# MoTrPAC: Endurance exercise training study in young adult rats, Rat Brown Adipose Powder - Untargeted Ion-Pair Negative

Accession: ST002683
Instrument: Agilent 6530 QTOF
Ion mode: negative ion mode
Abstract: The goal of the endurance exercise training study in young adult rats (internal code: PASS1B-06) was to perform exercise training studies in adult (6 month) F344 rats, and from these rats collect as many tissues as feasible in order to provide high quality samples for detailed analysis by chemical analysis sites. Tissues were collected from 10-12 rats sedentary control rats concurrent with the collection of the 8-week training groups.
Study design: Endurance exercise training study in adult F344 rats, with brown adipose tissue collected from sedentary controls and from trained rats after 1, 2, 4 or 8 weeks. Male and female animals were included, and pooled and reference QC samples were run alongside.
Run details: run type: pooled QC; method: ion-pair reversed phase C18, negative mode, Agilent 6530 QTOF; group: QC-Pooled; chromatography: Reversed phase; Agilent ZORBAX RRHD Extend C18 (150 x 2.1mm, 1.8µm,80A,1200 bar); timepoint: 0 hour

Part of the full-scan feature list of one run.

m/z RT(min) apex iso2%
355.264 16.04 6.8e3 -
752.332 16.04 3.9e3 -
578.367 16.04 2.4e3 -
391.254 16.04 2.4e3 -
293.249 16.04 2.2e3 -
849.549 16.04 2.1e3 -
506.325 16.06 5.3e3 -
422.214 16.07 1.1e4 -
419.240 16.07 1.1e4 -
618.433 16.07 5.3e3 -
425.189 16.07 4.7e3 -
1056.818 16.07 4.0e3 -
945.577 16.07 2.8e3 22
948.552 16.07 2.7e3 -
923.864 16.07 2.6e3 -
615.458 16.09 9.4e3 -
437.145 16.09 6.6e3 -
811.678 16.09 4.3e3 -
439.140 16.09 3.6e3 -
504.217 16.09 2.8e3 -
942.600 16.09 2.4e3 -
612.355 16.11 3.6e3 -
608.393 16.11 3.5e3 -
549.343 16.11 3.3e3 -
1051.517 16.11 2.4e3 -
611.369 16.12 6.4e3 -
1180.195 16.14 1.0e4 12
537.490 16.16 7.7e3 -
559.472 16.16 6.8e3 -
1012.245 16.16 2.5e3 -
416.242 16.19 8.9e3 -
413.267 16.19 6.6e3 -
886.613 16.19 4.5e3 -
854.627 16.19 3.9e3 -
669.459 16.19 3.7e3 -
732.455 16.19 2.6e3 -
445.255 16.21 1.1e4 -
889.724 16.21 1.0e4 18
463.160 16.21 9.2e3 40
451.204 16.21 8.2e3 -
717.506 16.21 3.5e3 -
889.590 16.21 3.4e3 -
533.208 16.21 3.3e3 -
939.739 16.21 2.6e3 -
536.183 16.21 2.5e3 -
971.728 16.21 2.4e3 -
749.493 16.21 2.2e3 -
611.544 16.22 4.6e3 -
530.234 16.22 3.5e3 -
494.326 16.22 3.4e3 -
752.468 16.22 3.4e3 -
682.422 16.22 2.1e3 -
599.368 16.29 9.4e3 -
549.293 16.29 5.8e3 -
596.393 16.29 5.4e3 -
634.272 16.29 4.8e3 -
719.248 16.29 4.0e3 -
804.225 16.29 3.2e3 -
889.202 16.29 2.8e3 -
974.180 16.31 3.0e3 -
1059.158 16.31 2.2e3 -
439.329 16.32 3.9e3 -
373.296 16.32 2.4e3 -
569.357 16.34 2.9e3 -
351.252 16.34 2.1e3 -
418.300 16.36 2.5e3 -
736.056 16.36 2.5e3 -
354.226 16.36 2.1e3 -
492.319 16.39 3.2e3 -
391.289 16.39 2.0e3 -
445.368 16.41 6.3e3 -
708.328 16.41 2.6e3 -
604.365 16.42 5.1e3 -
443.248 16.42 4.0e3 -
506.244 16.42 2.3e3 -
854.300 16.42 2.1e3 -
389.268 16.44 6.3e3 -
596.394 16.44 5.1e3 -
444.316 16.44 3.5e3 -
386.328 16.44 3.2e3 -
684.347 16.44 2.2e3 -
769.323 16.44 2.0e3 -
392.243 16.46 6.8e3 -
467.288 16.46 2.9e3 -
468.288 16.46 2.2e3 -
763.541 16.47 2.0e3 -
867.539 16.49 3.7e3 -
848.561 16.49 2.7e3 -
649.366 16.49 2.2e3 -
351.252 16.52 3.7e3 -
357.281 16.52 3.1e3 -
354.227 16.52 2.7e3 -
417.323 16.54 2.1e3 -
767.562 16.57 2.2e3 -
571.373 16.59 2.7e3 -
493.328 16.59 2.7e3 -
495.301 16.59 2.2e3 -
748.486 16.61 2.4e3 -
465.361 16.64 2.0e3 -
572.313 16.66 2.9e3 33
481.302 16.67 2.1e3 -
415.324 16.79 3.0e3 -
806.291 16.82 5.9e3 -
333.280 16.82 5.8e3 -
544.281 16.82 5.2e3 -
891.268 16.82 4.0e3 -
847.570 16.82 3.7e3 -
877.556 16.82 2.4e3 -
636.337 16.84 8.0e3 -
721.314 16.84 6.0e3 -
976.248 16.84 2.7e3 -
1061.224 16.84 2.4e3 -
313.169 16.84 2.3e3 -
729.594 16.85 2.5e3 -
368.241 16.85 2.5e3 -
369.301 16.87 2.2e3 -
793.534 16.90 2.2e3 -
640.371 16.92 8.7e3 -
577.375 16.92 6.3e3 -
613.384 16.92 5.6e3 -
484.277 16.92 4.1e3 -
662.353 16.94 2.1e3 -
729.645 16.99 5.1e3 -
359.296 17.02 3.8e3 -
462.201 17.02 2.1e3 -
450.245 17.04 1.1e4 -
463.289 17.04 6.7e3 -
465.176 17.04 6.1e3 -
671.521 17.04 6.1e3 -
985.831 17.05 1.0e4 21
447.271 17.05 8.9e3 -
453.219 17.05 5.7e3 -
613.560 17.05 4.8e3 -
674.495 17.05 3.6e3 -
467.172 17.05 3.0e3 -
895.771 17.05 2.7e3 -
1029.875 17.07 3.8e3 47
983.816 17.07 2.8e3 -
1012.860 17.07 2.7e3 -
532.249 17.07 2.5e3 -
535.223 17.07 2.0e3 -
572.312 17.12 4.6e3 21
615.534 17.12 4.4e3 -
593.552 17.14 4.7e3 -
619.568 17.15 4.3e3 -
1011.857 17.15 4.1e3 -
668.403 17.15 4.1e3 -
792.522 17.15 2.1e3 -
977.913 17.17 1.0e4 40
641.552 17.17 3.9e3 -
833.535 17.17 3.0e3 -
476.261 17.17 2.8e3 -
605.406 17.19 3.2e3 -
491.192 17.19 2.3e3 -
897.493 17.22 2.5e3 -
781.566 17.22 2.4e3 -
409.312 17.25 8.6e3 -
945.494 17.25 2.2e3 -
923.507 17.27 1.1e4 -
463.290 17.29 7.7e3 -
606.380 17.29 5.4e3 -
446.332 17.29 4.4e3 -
590.446 17.30 9.3e3 19
684.397 17.30 4.7e3 -
621.401 17.30 4.0e3 -
494.329 17.32 2.4e3 -
477.310 17.32 2.3e3 -
472.347 17.35 5.4e3 -
848.528 17.35 3.9e3 -
857.562 17.42 2.6e3 -
